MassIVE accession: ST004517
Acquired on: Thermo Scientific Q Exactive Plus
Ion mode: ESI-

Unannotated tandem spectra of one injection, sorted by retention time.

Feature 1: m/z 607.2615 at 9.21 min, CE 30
59.056 (691), 198.916 (821), 305.722 (765), 307.749 (769), 469.811 (999), 562.625 (848)

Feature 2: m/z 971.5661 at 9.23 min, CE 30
102.099 (783), 179.881 (779), 556.165 (870), 606.690 (989), 634.698 (999), 772.222 (824), 884.193 (876)

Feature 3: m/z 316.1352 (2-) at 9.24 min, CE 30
68.482 (38), 96.960 (16), 97.436 (10), 97.442 (16), 301.111 (12), 316.135 (999), 355.755 (8), 375.141 (9), 505.439 (8), 625.100 (8)

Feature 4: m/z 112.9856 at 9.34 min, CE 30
97.440 (999)

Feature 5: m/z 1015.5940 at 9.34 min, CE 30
100.912 (802), 130.998 (934), 178.051 (776), 744.317 (999)

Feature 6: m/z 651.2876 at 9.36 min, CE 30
61.988 (999), 210.903 (822), 315.127 (755), 320.327 (789), 365.010 (817), 380.826 (769)

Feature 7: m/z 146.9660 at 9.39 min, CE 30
61.988 (999), 87.925 (44), 102.949 (123)

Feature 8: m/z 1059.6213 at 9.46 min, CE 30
255.150 (999), 336.698 (608), 337.078 (721), 468.210 (671), 469.216 (921), 535.704 (711), 540.862 (669), 772.685 (878)

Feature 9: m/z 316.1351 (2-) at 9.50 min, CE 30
62.898 (6), 96.960 (21), 97.440 (33), 195.666 (6), 253.763 (8), 301.111 (32), 301.611 (6), 308.119 (6), 316.135 (999), 535.319 (7)

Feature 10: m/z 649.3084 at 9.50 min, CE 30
59.014 (84), 121.029 (999), 259.146 (48), 649.307 (650)

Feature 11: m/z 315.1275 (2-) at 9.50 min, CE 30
79.957 (43), 96.960 (18), 97.435 (25), 97.442 (72), 184.270 (17), 300.103 (32), 301.113 (19), 315.128 (999), 316.636 (36), 510.152 (16)

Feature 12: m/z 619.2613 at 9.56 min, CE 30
121.029 (999), 165.020 (72), 209.046 (552), 575.235 (51), 619.261 (494)

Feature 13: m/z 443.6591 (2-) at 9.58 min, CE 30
68.041 (218), 120.082 (170), 124.077 (207), 186.045 (274), 197.986 (187), 230.035 (282), 239.013 (461), 252.008 (234), 292.577 (999), 293.078 (300)

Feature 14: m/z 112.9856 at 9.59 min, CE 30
50.500 (882), 51.057 (881), 51.844 (811), 53.572 (939), 70.624 (999), 76.962 (880), 107.686 (902)

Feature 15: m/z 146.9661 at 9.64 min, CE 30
61.988 (999), 87.925 (52), 102.949 (138)

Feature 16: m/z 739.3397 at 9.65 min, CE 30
108.962 (956), 322.694 (953), 564.086 (983), 597.467 (999)

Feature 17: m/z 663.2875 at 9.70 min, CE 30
121.029 (999), 122.033 (42), 165.019 (79), 209.046 (437), 619.262 (68), 663.287 (527)

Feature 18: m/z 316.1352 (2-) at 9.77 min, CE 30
68.483 (39), 79.957 (11), 90.256 (10), 96.960 (25), 97.437 (22), 97.443 (17), 257.591 (10), 301.111 (24), 316.135 (999), 564.416 (11)

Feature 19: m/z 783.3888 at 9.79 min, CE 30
179.807 (822), 254.270 (758), 312.191 (858), 445.062 (822), 464.304 (999), 561.920 (866)

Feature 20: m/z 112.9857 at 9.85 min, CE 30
59.413 (218), 68.123 (409), 68.126 (999), 97.438 (560), 97.444 (380), 102.516 (200), 107.136 (206), 108.113 (187), 110.729 (218)

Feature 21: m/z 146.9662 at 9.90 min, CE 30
61.988 (999), 87.925 (76), 102.949 (168)

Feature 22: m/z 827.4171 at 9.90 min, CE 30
222.807 (770), 299.855 (690), 357.324 (870), 498.038 (856), 540.753 (809), 772.804 (999)

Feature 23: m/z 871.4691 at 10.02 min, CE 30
97.436 (469), 97.442 (999), 126.550 (189), 149.201 (213), 184.588 (196), 222.832 (272), 772.379 (318), 814.839 (251)

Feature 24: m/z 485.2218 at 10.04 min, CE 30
53.916 (47), 67.953 (66), 67.957 (16), 78.959 (31), 96.960 (356), 485.222 (999)

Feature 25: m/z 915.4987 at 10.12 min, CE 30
112.056 (873), 155.981 (729), 488.324 (753), 525.972 (648), 698.237 (755), 772.371 (999)

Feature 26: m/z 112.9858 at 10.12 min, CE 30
52.522 (807), 69.065 (800), 95.949 (999)

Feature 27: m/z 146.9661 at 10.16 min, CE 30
61.988 (999), 87.925 (75), 102.949 (144)

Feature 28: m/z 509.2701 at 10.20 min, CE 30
67.911 (371), 96.076 (52), 120.012 (999), 352.127 (51), 366.175 (189), 402.461 (56), 453.315 (48), 491.795 (47)

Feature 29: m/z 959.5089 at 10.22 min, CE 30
97.006 (659), 223.112 (786), 240.846 (597), 772.217 (999)

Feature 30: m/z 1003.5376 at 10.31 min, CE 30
100.012 (500), 109.842 (569), 626.897 (594), 760.531 (683), 772.730 (999), 854.178 (576), 894.146 (607)

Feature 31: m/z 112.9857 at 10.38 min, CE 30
108.422 (999)

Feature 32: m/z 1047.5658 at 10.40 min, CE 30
77.949 (443), 135.873 (464), 489.321 (459), 553.608 (602), 689.212 (468), 772.720 (999), 856.924 (563), 873.152 (678)

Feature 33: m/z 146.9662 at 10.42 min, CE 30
61.988 (999), 87.925 (52), 102.949 (160)

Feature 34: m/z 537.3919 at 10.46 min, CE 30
134.923 (74), 171.987 (80), 209.088 (75), 265.946 (73), 407.858 (72), 537.395 (999)

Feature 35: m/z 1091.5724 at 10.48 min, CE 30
94.463 (133), 97.435 (268), 97.442 (999), 122.592 (130), 125.548 (140), 128.729 (144), 175.887 (133), 180.692 (148), 206.982 (162), 223.188 (202)

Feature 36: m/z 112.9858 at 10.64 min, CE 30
50.505 (896), 60.386 (999), 61.826 (963), 109.459 (891)

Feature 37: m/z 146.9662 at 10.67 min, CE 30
61.988 (999), 87.925 (61), 102.949 (138)

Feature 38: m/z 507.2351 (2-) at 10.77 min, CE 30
72.993 (198), 97.442 (345), 113.025 (247), 193.036 (379), 338.175 (361), 439.323 (170), 484.233 (999), 484.732 (337), 969.501 (269), 970.519 (156)

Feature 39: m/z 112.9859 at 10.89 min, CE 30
62.668 (949), 81.315 (923), 95.172 (999)

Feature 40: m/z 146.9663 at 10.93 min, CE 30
61.988 (999), 87.925 (65), 102.949 (150)

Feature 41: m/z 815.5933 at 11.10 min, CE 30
407.281 (999), 408.284 (155)

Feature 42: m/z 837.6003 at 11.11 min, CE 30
67.946 (106), 93.066 (55), 407.281 (914), 408.285 (160), 837.600 (999)

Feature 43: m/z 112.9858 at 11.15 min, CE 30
62.426 (974), 67.044 (897), 83.064 (994), 85.582 (917), 97.440 (999)

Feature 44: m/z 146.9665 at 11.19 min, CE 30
61.989 (999), 87.926 (52), 102.949 (114)

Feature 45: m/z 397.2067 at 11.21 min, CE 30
67.936 (51), 96.960 (581), 397.208 (999)

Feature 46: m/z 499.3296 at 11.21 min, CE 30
59.893 (158), 146.189 (139), 258.151 (308), 378.245 (362), 456.293 (641), 499.333 (999)

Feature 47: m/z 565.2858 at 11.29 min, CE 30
67.984 (96), 67.988 (79), 98.954 (20), 135.165 (22), 150.937 (23), 270.060 (24), 295.694 (26), 390.210 (26), 534.344 (22), 565.286 (999)

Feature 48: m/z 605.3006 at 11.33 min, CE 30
67.995 (160), 136.077 (102), 216.140 (68), 231.115 (72), 243.115 (108), 259.146 (269), 303.136 (999), 304.138 (59), 605.301 (110)

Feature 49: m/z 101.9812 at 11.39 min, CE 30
51.389 (537), 59.288 (525), 68.251 (979), 83.888 (619), 94.609 (540), 97.440 (999)

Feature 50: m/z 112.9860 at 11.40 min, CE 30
93.546 (890), 99.409 (831), 105.004 (999)

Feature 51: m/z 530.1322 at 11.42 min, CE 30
61.988 (199), 62.094 (101), 67.021 (95), 68.101 (181), 84.009 (999), 96.960 (210), 113.020 (89), 445.256 (122)

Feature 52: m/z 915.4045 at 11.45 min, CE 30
96.960 (482), 469.228 (999), 469.296 (41), 470.231 (164)

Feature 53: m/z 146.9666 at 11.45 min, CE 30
61.989 (999), 67.967 (110), 87.926 (46), 102.949 (174), 123.947 (43)

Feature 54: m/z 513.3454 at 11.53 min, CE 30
57.035 (109), 57.041 (80), 96.960 (988), 120.014 (59), 210.805 (57), 245.759 (51), 324.382 (64), 467.340 (94), 486.571 (60), 513.349 (999)

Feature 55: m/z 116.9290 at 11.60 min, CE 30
72.695 (759), 86.065 (826), 91.008 (746), 97.440 (999), 103.645 (657)

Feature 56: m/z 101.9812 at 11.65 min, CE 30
58.797 (999), 69.602 (859), 75.201 (772), 97.439 (889)

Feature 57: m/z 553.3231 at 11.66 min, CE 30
96.960 (32), 463.215 (6), 479.212 (9), 507.206 (24), 553.323 (999)

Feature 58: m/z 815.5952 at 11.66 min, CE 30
407.282 (999), 408.285 (150), 815.591 (46)

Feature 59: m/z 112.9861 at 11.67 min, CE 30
54.705 (760), 61.214 (643), 65.400 (679), 69.565 (865), 88.376 (682), 92.912 (715), 97.439 (999)

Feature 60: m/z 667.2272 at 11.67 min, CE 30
54.987 (672), 63.930 (775), 64.913 (762), 121.030 (999), 153.854 (962), 242.823 (791), 457.877 (917)
